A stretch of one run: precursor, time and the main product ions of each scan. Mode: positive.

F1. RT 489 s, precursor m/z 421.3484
{[109.088 16]|[151.114 14]|[157.087 17]|[175.149 24]|[177.137 15]|[177.169 13]|[180.988 18]|[188.145 13]|[203.181 14]|[209.086 19]|[227.175 20]|[229.197 17]|[243.199 21]|[255.215 15]|[271.246 18]|[284.257 13]|[359.215 14]|[421.347 100]}

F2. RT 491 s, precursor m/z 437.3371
{[95.093 56]|[99.085 56]|[100.861 37]|[131.088 77]|[163.070 100]|[165.136 49]|[171.112 45]|[182.120 45]|[183.114 48]|[223.115 36]|[239.180 45]|[292.235 51]|[315.704 35]|[319.290 44]|[325.259 53]|[359.275 50]|[417.371 44]|[435.358 51]}

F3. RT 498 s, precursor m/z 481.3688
{[107.083 10]|[125.096 11]|[135.063 11]|[171.123 13]|[267.145 10]|[283.213 12]|[287.200 10]|[295.205 10]|[311.215 14]|[313.313 10]|[329.240 13]|[336.294 11]|[353.275 13]|[423.327 11]|[461.401 10]|[463.339 26]|[479.331 26]|[481.362 100]}

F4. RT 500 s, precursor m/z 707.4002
{[99.080 8]|[101.098 23]|[115.079 10]|[117.088 12]|[175.136 39]|[204.151 8]|[233.179 18]|[365.135 20]|[415.351 9]|[425.312 10]|[451.223 9]|[484.376 9]|[551.267 8]|[652.345 9]|[705.337 10]|[705.382 13]|[705.491 9]|[707.395 100]}

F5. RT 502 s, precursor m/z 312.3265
{[83.079 1]|[95.089 6]|[108.078 1]|[137.121 2]|[169.104 3]|[172.133 1]|[186.189 3]|[292.823 1]|[293.287 2]|[308.745 1]|[312.326 100]}

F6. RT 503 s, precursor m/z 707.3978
{[115.077 2]|[175.131 5]|[233.172 2]|[315.039 3]|[321.140 2]|[337.103 7]|[365.134 6]|[377.198 3]|[393.150 2]|[431.199 2]|[505.284 5]|[577.259 4]|[595.289 3]|[651.327 4]|[652.325 4]|[705.410 2]|[705.443 3]|[707.396 100]}

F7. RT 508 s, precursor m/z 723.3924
{[181.129 5]|[207.069 4]|[337.121 6]|[366.034 5]|[366.159 4]|[381.211 4]|[421.216 4]|[425.390 5]|[499.134 4]|[555.200 4]|[611.266 8]|[611.301 4]|[667.358 4]|[721.351 5]|[721.406 6]|[721.446 8]|[721.519 4]|[723.389 100]}

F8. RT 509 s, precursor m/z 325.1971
{[213.141 10]|[220.874 10]|[265.230 10]|[267.215 9]|[325.194 100]}

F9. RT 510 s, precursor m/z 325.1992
{[163.099 13]|[186.191 11]|[232.873 7]|[269.141 12]|[323.287 11]|[325.198 100]}

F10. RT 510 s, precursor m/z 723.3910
{[159.113 7]|[195.142 7]|[203.183 6]|[267.118 6]|[394.134 6]|[420.337 7]|[421.209 7]|[440.370 7]|[466.215 7]|[517.208 7]|[521.267 10]|[593.223 7]|[611.262 10]|[667.318 16]|[668.348 10]|[721.478 11]|[721.582 6]|[723.396 100]}

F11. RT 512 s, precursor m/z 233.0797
{[233.056 39]|[233.078 100]|[233.232 11]}

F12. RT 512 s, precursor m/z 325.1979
{[83.088 10]|[105.033 7]|[173.127 7]|[200.238 8]|[269.118 9]|[269.144 10]|[272.745 3]|[283.220 7]|[284.275 7]|[307.257 7]|[321.395 4]|[323.256 9]|[323.329 4]|[325.202 100]}

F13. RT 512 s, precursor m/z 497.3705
{[99.079 15]|[170.086 17]|[174.112 16]|[177.165 20]|[185.162 18]|[215.173 15]|[223.125 16]|[277.189 17]|[295.220 19]|[297.211 22]|[299.222 20]|[299.258 39]|[339.216 22]|[355.261 25]|[356.266 18]|[407.276 18]|[495.378 33]|[497.374 100]}

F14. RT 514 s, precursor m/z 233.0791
{[124.090 9]|[233.078 100]}

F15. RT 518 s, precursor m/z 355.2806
{[153.156 58]|[155.090 100]|[178.133 83]|[188.770 32]|[213.189 73]|[240.190 70]|[338.337 68]|[353.229 55]}

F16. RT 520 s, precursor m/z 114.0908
{[114.093 100]|[114.247 6]}

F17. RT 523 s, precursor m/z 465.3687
{[94.074 1]|[97.081 1]|[97.096 1]|[110.109 1]|[112.122 1]|[125.064 1]|[127.112 1]|[135.117 1]|[175.113 1]|[182.129 1]|[193.119 2]|[209.160 1]|[210.141 1]|[296.222 1]|[325.312 1]|[462.346 1]|[463.394 2]|[465.370 100]}

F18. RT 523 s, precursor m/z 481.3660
{[93.071 9]|[105.072 11]|[131.090 8]|[147.127 8]|[149.086 8]|[173.129 8]|[196.140 9]|[217.112 9]|[221.182 15]|[238.193 8]|[249.194 10]|[287.187 9]|[315.236 8]|[365.277 13]|[424.341 14]|[479.355 8]|[479.401 10]|[481.362 100]}

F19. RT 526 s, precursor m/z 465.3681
{[111.107 11]|[119.084 17]|[157.133 10]|[178.170 8]|[189.156 10]|[194.122 9]|[210.105 13]|[267.289 8]|[272.085 10]|[347.315 10]|[365.129 9]|[389.305 9]|[409.259 8]|[427.378 8]|[442.698 9]|[447.422 19]|[463.303 10]|[465.363 100]}

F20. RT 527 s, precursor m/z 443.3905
{[81.073 28]|[109.107 69]|[111.088 33]|[133.099 27]|[135.110 34]|[147.121 36]|[159.118 29]|[161.097 35]|[201.166 75]|[203.166 48]|[207.196 31]|[217.192 52]|[257.218 34]|[369.336 33]|[387.309 32]|[425.338 33]|[425.375 100]|[441.344 37]}

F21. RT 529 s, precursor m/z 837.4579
{[323.996 5]|[365.186 6]|[549.177 5]|[551.270 5]|[563.349 6]|[579.245 6]|[579.281 6]|[635.339 8]|[651.267 8]|[669.266 9]|[707.329 7]|[725.333 5]|[781.390 9]|[808.017 6]|[833.469 5]|[835.478 24]|[835.601 5]|[837.459 100]}

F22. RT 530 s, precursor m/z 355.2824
{[189.162 100]|[222.032 75]|[269.185 46]|[297.248 52]|[311.170 49]|[337.293 61]|[339.263 75]|[339.328 37]}

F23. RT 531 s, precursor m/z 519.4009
{[133.098 14]|[145.107 17]|[149.119 24]|[151.102 15]|[151.126 20]|[165.087 18]|[169.092 17]|[186.163 18]|[233.096 21]|[235.130 69]|[236.117 14]|[236.145 21]|[251.139 16]|[385.265 16]|[472.377 16]|[517.347 23]|[517.390 24]|[519.404 100]}

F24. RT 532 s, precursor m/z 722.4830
{[327.083 26]|[383.130 36]|[439.193 33]|[440.212 19]|[495.208 24]|[495.264 55]|[551.325 63]|[553.339 26]|[607.375 29]|[607.405 16]|[608.378 27]|[663.350 21]|[663.461 100]|[664.452 77]|[665.491 22]|[684.476 20]|[685.412 70]|[719.460 24]}

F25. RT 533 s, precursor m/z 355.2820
{[171.111 15]|[352.059 7]|[353.267 6]|[353.310 10]|[355.277 100]}

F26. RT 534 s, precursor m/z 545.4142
{[125.091 13]|[212.170 14]|[229.190 14]|[261.147 100]|[262.093 16]|[262.148 15]|[265.176 12]|[277.195 12]|[289.175 14]|[317.189 22]|[337.041 13]|[355.295 14]|[429.377 25]|[430.278 16]|[543.396 21]|[543.444 13]|[543.473 14]|[545.417 83]}

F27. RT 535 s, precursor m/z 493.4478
{[109.097 74]|[135.120 44]|[149.128 100]|[187.148 57]|[189.087 40]|[189.164 82]|[217.167 43]|[217.193 59]|[218.208 40]|[230.187 40]|[257.229 72]|[285.263 40]|[298.249 60]|[407.284 39]|[475.434 99]|[476.430 45]|[491.364 40]|[491.426 58]}

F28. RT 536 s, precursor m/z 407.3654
{[122.099 21]|[133.079 21]|[162.133 24]|[187.118 21]|[203.174 100]|[204.179 32]|[205.180 30]|[206.201 21]|[209.129 25]|[217.187 25]|[241.194 27]|[243.218 23]|[255.201 33]|[279.217 23]|[313.242 24]|[339.304 20]|[369.219 29]|[389.323 26]}

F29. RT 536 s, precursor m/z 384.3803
{[83.056 62]|[97.104 73]|[100.073 56]|[104.078 69]|[121.104 80]|[197.204 59]|[261.260 39]|[266.247 59]|[325.367 43]|[341.370 48]|[342.024 55]|[350.364 39]|[366.372 100]|[367.342 60]|[367.397 44]|[368.345 52]|[369.345 56]|[382.357 68]}

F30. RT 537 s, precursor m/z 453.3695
{[82.993 9]|[95.090 15]|[106.078 9]|[137.136 27]|[171.125 13]|[177.170 16]|[189.155 10]|[191.181 14]|[192.166 12]|[202.157 11]|[203.165 17]|[203.180 26]|[215.084 12]|[273.189 12]|[393.335 15]|[393.372 9]|[394.348 16]|[453.367 100]}

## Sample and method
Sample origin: Homo sapiens
MS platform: maXis
Treatment: decomposition of donor body outdoors
Clinical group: deceased
Extract: 80% methanol
Method: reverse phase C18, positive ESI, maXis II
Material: skin swab
Data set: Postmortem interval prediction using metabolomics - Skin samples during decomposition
